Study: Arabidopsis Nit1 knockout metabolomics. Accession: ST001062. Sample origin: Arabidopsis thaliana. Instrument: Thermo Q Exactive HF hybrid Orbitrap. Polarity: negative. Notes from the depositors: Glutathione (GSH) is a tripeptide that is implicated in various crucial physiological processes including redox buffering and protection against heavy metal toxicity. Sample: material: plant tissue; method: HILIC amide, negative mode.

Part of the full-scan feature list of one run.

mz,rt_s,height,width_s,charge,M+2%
356.030,288,2.9e5,4,-,-
254.031,288,2.9e5,7,-,-
100.003,288,2.2e6,4,-,-
304.068,288,1.2e6,7,1,-
132.867,288,1.1e6,3,-,-
327.130,288,6.7e5,6,1,-
179.055,288,5.7e5,7,-,-
306.058,288,5.6e5,2,-,-
100.932,288,5.4e5,4,-,-
136.862,288,4.3e5,3,-,-
393.177,288,4.0e5,5,-,-
164.001,288,3.1e5,5,-,-
367.063,288,2.8e5,3,-,-
228.083,289,3.4e5,6,-,-
149.045,289,3.2e5,7,-,-
352.104,290,5.5e5,5,-,-
379.125,290,5.9e5,5,1,-
100.003,291,2.2e6,9,-,-
385.151,291,2.1e6,4,1,-
208.985,291,2.0e6,8,1,30
173.017,291,3.4e5,6,-,-
121.028,291,2.0e6,2,-,-
444.137,292,8.0e5,3,1,-
179.038,292,4.1e5,7,-,-
173.052,292,3.0e5,10,-,-
71.013,292,2.9e6,4,-,-
172.999,293,3.2e5,5,-,-
85.028,293,2.5e6,9,-,-
147.065,293,2.1e6,5,1,-
311.135,293,1.8e6,6,1,2
321.083,293,4.8e5,4,-,-
551.178,294,2.2e6,4,1,7
291.072,294,4.4e5,15,1,-
325.078,294,4.3e5,11,-,-
161.081,294,3.9e5,6,-,-
105.018,294,2.9e5,12,-,-
89.023,294,9.9e5,4,-,-
112.985,294,4.9e5,13,-,-
173.045,294,3.6e5,12,-,-
335.986,295,1.3e6,4,1,11
103.002,295,4.3e6,5,-,-
122.032,295,1.3e6,3,1,-
71.013,296,2.8e6,2,-,-
577.157,296,2.3e6,5,1,6
640.153,296,3.2e5,4,1,-
239.077,297,3.7e6,5,1,2
91.002,297,1.9e6,24,-,-
429.068,297,1.8e6,3,1,-
115.002,297,1.5e6,5,1,-
469.081,297,2.9e5,3,1,-
416.106,297,1.7e6,4,1,10
139.050,297,2.9e5,5,-,-
71.013,298,3.5e6,5,-,-
381.031,298,1.8e6,4,1,3
122.975,298,1.1e6,3,-,-
72.992,298,8.6e5,3,-,-
163.024,298,8.3e5,22,-,-
351.981,298,6.7e5,4,-,-
288.929,298,4.4e5,3,-,-
139.006,298,4.0e5,2,-,-
165.076,298,3.5e5,5,-,-
414.035,298,5.1e5,3,-,-
329.019,298,2.8e5,2,-,-
430.121,299,6.4e5,3,1,-
129.038,299,3.5e5,32,-,-
341.996,300,7.5e5,4,1,-
309.119,300,3.1e5,6,-,-
100.932,300,5.4e5,12,-,-
89.023,301,2.4e6,2,-,-
96.959,301,6.1e5,1,-,-
224.023,301,2.7e6,5,1,4
122.975,301,1.1e6,3,-,-
197.807,301,9.9e5,2,-,-
195.810,301,8.2e5,2,-,-
119.027,301,7.3e5,2,-,-
625.215,301,5.3e5,2,1,17
199.804,301,5.2e5,3,-,-
119.030,301,3.5e5,2,-,-
351.862,301,5.7e5,3,-,-
353.858,301,4.6e5,2,-,-
556.066,301,4.6e5,1,-,-
315.885,301,4.4e5,3,-,-
317.882,301,2.7e5,2,-,-
162.838,302,3.3e5,2,-,-
214.996,303,7.4e5,8,-,-
205.994,303,5.6e5,9,-,-
551.178,304,2.6e6,4,1,6
121.028,304,1.3e6,3,-,-
100.003,304,1.2e6,18,-,-
242.015,304,1.2e6,11,1,-
224.005,304,1.0e6,10,-,-
115.002,304,8.5e5,5,1,-
75.007,304,6.6e5,2,-,-
614.174,304,6.2e5,3,1,-
355.104,304,4.8e5,5,-,-
433.208,304,3.6e5,8,1,-
581.188,304,3.0e5,5,1,-
146.965,304,2.8e5,4,-,-
132.867,304,1.4e6,5,-,-
134.864,304,9.4e5,8,-,-
83.013,304,8.7e5,7,1,-
72.992,305,7.0e5,2,-,-
136.862,305,4.1e5,7,-,-
381.115,305,6.4e5,4,1,-
339.072,305,2.9e5,5,-,-
277.020,306,1.5e6,4,1,-
399.170,306,1.4e6,5,1,-
75.007,306,1.3e6,2,-,-
354.096,306,4.1e5,4,-,-
422.131,306,2.8e5,3,-,-
112.987,306,3.7e6,9,-,-
577.157,307,3.2e6,3,1,7
156.066,307,1.4e6,5,1,-
122.975,307,8.2e5,8,-,-
640.153,307,6.5e5,4,-,-
114.055,307,3.9e5,5,-,-
623.163,307,2.9e5,2,-,-
318.120,307,1.1e6,5,1,-
406.136,307,4.9e5,4,1,-
379.125,307,2.8e5,5,-,-
297.119,308,2.7e6,5,1,1
261.025,308,2.4e6,5,1,3
281.070,308,4.9e5,4,-,-
160.841,309,7.7e5,14,-,-
319.031,309,3.9e5,6,1,-
559.017,309,3.7e5,5,-,-
542.051,309,3.0e5,2,-,-
100.932,310,6.3e5,6,-,-
477.257,310,3.1e5,4,-,-
96.959,311,2.1e6,2,-,-
197.807,311,1.2e6,3,-,-
195.810,311,1.1e6,3,-,-
315.885,311,9.1e5,4,-,-
317.882,311,6.4e5,9,-,-
162.838,311,6.4e5,15,-,-
199.804,311,6.3e5,2,-,-
239.077,311,6.2e5,5,1,-
421.165,311,4.4e5,5,1,-
71.013,312,1.5e6,3,-,-
301.020,312,1.3e6,4,1,-
351.861,312,7.9e5,3,1,83
72.992,312,5.9e5,12,-,-
487.125,312,2.3e6,3,1,5
322.093,312,9.8e5,5,-,-
96.959,313,2.0e6,2,-,-
457.208,313,3.6e5,3,1,-
343.080,313,1.1e6,5,1,-
311.135,313,4.5e5,6,-,-
209.066,313,3.6e5,5,-,-
91.002,314,1.8e6,7,-,-
297.119,315,3.9e6,6,1,3
100.932,316,7.5e5,7,-,-
299.985,316,4.1e6,2,1,7
119.266,316,2.7e6,2,-,-
119.269,316,1.6e6,2,-,-
315.012,316,1.4e6,2,1,-
241.002,316,9.9e5,2,-,-
95.951,316,9.1e5,2,-,-
395.193,316,7.1e5,6,1,-
446.046,316,7.1e5,2,1,-
320.959,316,6.8e5,2,-,-
119.517,316,5.6e5,2,-,-
194.927,316,5.5e5,2,-,-
379.943,316,5.2e5,2,-,-
185.017,316,5.1e5,3,-,-
474.080,316,5.0e5,2,-,-
63.503,316,4.1e5,26,-,-
575.033,316,4.1e5,2,-,-
237.008,316,3.9e5,24,-,-
119.519,316,3.1e5,2,-,-
134.894,316,2.8e5,9,-,-
99.008,317,3.7e6,2,-,-
111.008,317,2.3e6,3,-,-
223.028,317,4.7e5,3,-,-
169.040,317,4.5e5,4,-,-
187.860,318,1.4e6,16,-,-
214.880,318,1.2e6,6,-,-
189.857,318,1.0e6,14,-,-
87.007,318,1.0e6,4,-,-
302.088,318,5.6e5,3,1,-
475.146,318,4.6e5,3,1,-
216.877,318,3.6e5,6,-,-
505.258,318,3.5e5,2,-,-
83.013,319,5.6e5,6,1,-
554.347,320,1.1e6,2,1,-
492.104,320,1.0e6,3,1,-
327.109,320,1.5e6,4,1,-
241.899,320,7.5e5,5,-,-
91.002,321,1.8e6,6,-,-
101.023,321,7.5e5,2,1,-
83.013,321,5.7e5,5,-,-
103.002,321,5.4e5,5,-,-
122.975,321,4.7e5,6,-,-
111.008,322,3.1e6,6,-,-
347.026,322,2.3e6,7,1,-
71.013,322,1.3e6,5,1,-
85.028,322,1.2e6,12,1,-
365.036,322,8.7e5,6,-,-
292.083,322,3.0e5,4,1,-
325.114,323,1.2e6,5,1,3
